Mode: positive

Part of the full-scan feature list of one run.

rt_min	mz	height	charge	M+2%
5.27	114.969	1.8e1	-	-
5.28	149.025	1.7e1	-	-
5.29	757.194	3.5e1	-	-
5.29	525.124	3.1e1	-	-
5.29	401.160	2.2e1	-	-
5.29	112.957	1.5e1	-	-
5.29	731.245	1.3e1	-	-
5.29	898.124	1.3e1	-	-
5.30	354.091	4.6e1	-	-
5.30	586.067	1.0e1	-	-
5.31	592.055	5.4e1	-	-
5.33	215.181	1.5e1	-	-
5.33	171.993	1.0e1	-	-
5.34	351.068	2.8e1	-	-
5.34	159.960	1.3e1	-	-
5.34	301.059	1.0e1	-	-
5.34	799.148	2.9e1	-	-
5.35	477.097	1.9e1	-	-
5.36	141.959	5.5e1	1	-
5.37	112.015	1.8e1	-	-
5.38	837.249	1.1e1	-	-
5.39	158.003	2.0e1	-	-
5.40	113.964	6.1e1	-	-
5.40	835.244	3.3e1	-	-
5.40	110.016	1.5e1	-	-
5.41	186.954	3.3e1	-	-
5.41	169.979	1.7e1	-	-
5.41	867.259	1.2e1	-	-
5.41	130.009	8.4e0	-	-
5.42	102.087	1.4e1	-	-
5.42	171.987	1.0e1	-	-
5.43	209.085	8.1e0	-	-
5.45	775.182	1.3e1	-	-
5.45	149.020	1.1e1	-	-
5.47	659.194	5.4e1	-	-
5.47	491.113	2.8e1	-	-
5.47	115.967	1.1e1	-	-
5.49	169.973	1.4e1	-	-
5.50	744.207	6.1e1	-	-
5.50	157.999	1.6e1	-	-
5.51	746.210	2.8e1	-	-
5.51	112.956	1.6e1	-	-
5.52	331.078	5.2e1	-	-
5.52	771.202	5.1e1	-	-
5.52	154.998	1.7e1	-	-
5.53	775.179	1.4e1	-	-
5.54	755.240	3.8e1	-	-
5.54	711.198	1.6e1	-	-
5.54	722.230	1.2e1	-	-
5.55	715.185	3.3e1	-	-
5.55	111.983	2.1e1	-	-
5.55	463.201	2.0e1	-	-
5.55	158.003	1.5e1	-	-
5.55	692.199	1.3e1	-	-
5.56	592.195	1.4e1	-	-
5.57	835.252	3.4e1	-	-
5.57	159.960	1.2e1	-	-
5.57	139.023	8.7e0	-	-
5.58	114.964	1.1e1	-	-
5.61	186.954	3.6e1	-	-
5.61	102.092	2.1e1	-	-
5.61	221.148	1.5e1	-	-
5.61	171.987	1.2e1	-	-
5.62	493.122	2.8e1	-	-
5.63	100.509	1.2e1	-	-
5.65	141.957	4.9e1	-	-
5.65	130.007	8.4e0	-	-
5.66	128.951	6.0e1	-	-
5.67	169.973	1.5e1	-	-
5.67	145.924	9.4e0	-	-
5.68	139.989	1.4e1	-	-
5.69	405.122	1.8e1	-	-
5.69	114.971	1.1e1	-	-
5.70	112.014	2.6e1	-	-
5.70	100.507	1.1e1	-	-
5.71	113.964	6.1e1	-	-
5.71	742.180	2.0e1	-	-
5.72	741.182	2.6e1	-	-
5.72	115.966	2.3e1	-	-
5.72	111.982	2.0e1	-	-
5.72	692.193	1.3e1	-	-
5.73	579.134	3.8e1	-	-
5.74	110.018	2.0e1	-	-
5.75	159.964	1.5e1	-	-
5.76	258.876	8.1e0	-	-
5.79	331.076	3.0e1	-	-
5.79	199.985	8.1e0	-	-
5.80	154.989	1.8e1	-	-
5.82	158.000	2.3e1	-	-
5.82	156.970	1.8e1	-	-
5.83	1309.854	1.1e1	-	-
5.83	1510.044	8.1e0	-	-
5.84	111.018	5.8e1	-	-
5.84	759.207	1.6e1	-	-
5.84	925.044	1.5e1	-	-
5.89	354.186	2.9e1	-	-
5.89	775.206	1.8e1	-	-
5.89	171.149	1.2e1	-	-
5.90	237.957	5.8e1	-	-
5.90	329.979	5.4e1	-	-
5.90	121.030	3.0e1	-	-
5.90	111.983	1.8e1	-	-
5.92	358.137	2.5e1	-	-
5.94	1285.743	2.1e1	-	-
5.96	171.990	1.7e1	-	-
5.96	114.974	1.0e1	-	-
5.97	102.093	1.5e1	-	-
5.97	241.881	1.0e1	-	-
5.97	1714.390	9.1e0	-	-
5.97	1141.011	8.1e0	-	-
5.99	111.518	1.0e1	-	-
6.00	111.985	2.3e1	-	-
6.00	154.992	2.0e1	-	-
6.00	1305.296	1.2e1	-	-
6.00	745.156	1.0e1	-	-
6.00	156.963	1.0e1	-	-
6.01	130.004	1.1e1	-	-
6.02	100.511	1.5e1	-	-
6.05	469.098	2.2e1	-	-
6.06	102.091	1.8e1	-	-
6.07	659.191	5.1e1	-	-
6.07	775.196	4.5e1	-	-
6.07	186.955	4.3e1	-	-
6.07	353.083	2.7e1	-	-
6.08	110.016	2.1e1	-	-
6.08	100.508	1.6e1	-	-
6.08	139.018	8.1e0	-	-
6.11	139.987	1.5e1	-	-
6.11	112.956	1.3e1	-	-
6.11	691.214	1.8e1	-	-
6.12	154.990	1.9e1	-	-
6.12	114.970	1.4e1	-	-
6.13	145.931	1.3e1	-	-
6.14	630.126	8.3e0	-	-
6.15	690.204	3.2e1	-	-
6.16	141.958	6.5e1	-	-
6.16	158.004	2.0e1	-	-
6.16	241.888	1.4e1	-	-
6.16	169.972	1.1e1	-	-
6.16	186.957	4.1e1	-	-
6.17	128.953	5.8e1	-	-
6.17	143.965	1.2e1	-	-
6.20	139.992	1.4e1	-	-
6.20	241.879	1.0e1	-	-
6.20	149.952	1.0e1	-	-
6.21	110.019	2.5e1	-	-
6.21	111.982	2.5e1	-	-
6.22	823.330	2.7e1	-	-
6.23	824.314	1.4e1	-	-
6.23	143.958	1.3e1	-	-
6.25	139.024	8.1e0	-	-
6.26	128.951	6.2e1	-	-
6.26	112.014	2.9e1	-	-
6.28	100.507	1.2e1	-	-
6.29	102.090	1.8e1	-	-
6.30	130.966	6.2e1	-	-
6.30	690.191	2.0e1	-	-
6.31	689.200	4.8e1	-	-
6.31	209.150	1.1e1	-	-
6.31	111.518	1.0e1	-	-
6.32	179.140	5.4e1	-	-
6.32	161.128	3.4e1	-	-
6.33	111.987	1.8e1	-	-
6.34	197.155	2.1e1	-	-
6.35	112.016	2.8e1	-	-
6.38	778.230	3.8e1	-	-
6.38	111.522	9.1e0	-	-
6.38	677.239	1.1e1	-	-
6.39	825.298	2.5e1	-	-
6.39	157.999	1.6e1	-	-
6.39	418.071	1.1e1	-	-
6.40	281.228	2.9e1	-	-
6.41	556.154	3.5e1	-	-
6.41	832.150	2.0e1	1	-
6.42	547.281	5.0e1	1	-
6.42	177.052	2.1e1	-	-
6.42	779.238	2.0e1	-	-
6.42	112.955	1.1e1	-	-
6.43	186.954	4.1e1	-	-
6.43	255.209	2.8e1	-	-
6.45	100.509	1.5e1	-	-
6.47	729.179	3.0e1	-	-
6.50	112.012	2.7e1	-	-
6.52	154.992	1.8e1	-	-
6.52	102.089	1.8e1	-	-
6.53	1461.725	1.6e1	-	-
6.53	112.957	1.5e1	-	-
6.53	169.980	1.5e1	-	-
6.54	111.521	1.3e1	-	-
6.56	111.982	2.4e1	-	-
6.60	186.957	3.4e1	-	-
6.60	315.228	2.0e1	-	-
6.60	531.283	9.1e0	-	-
6.61	567.320	2.1e1	-	-
6.61	145.929	1.1e1	-	-
6.61	114.973	1.1e1	-	-
6.62	115.965	2.2e1	-	-
6.63	800.305	1.3e1	-	-
6.66	159.963	1.7e1	-	-
6.69	1461.826	1.4e1	-	-
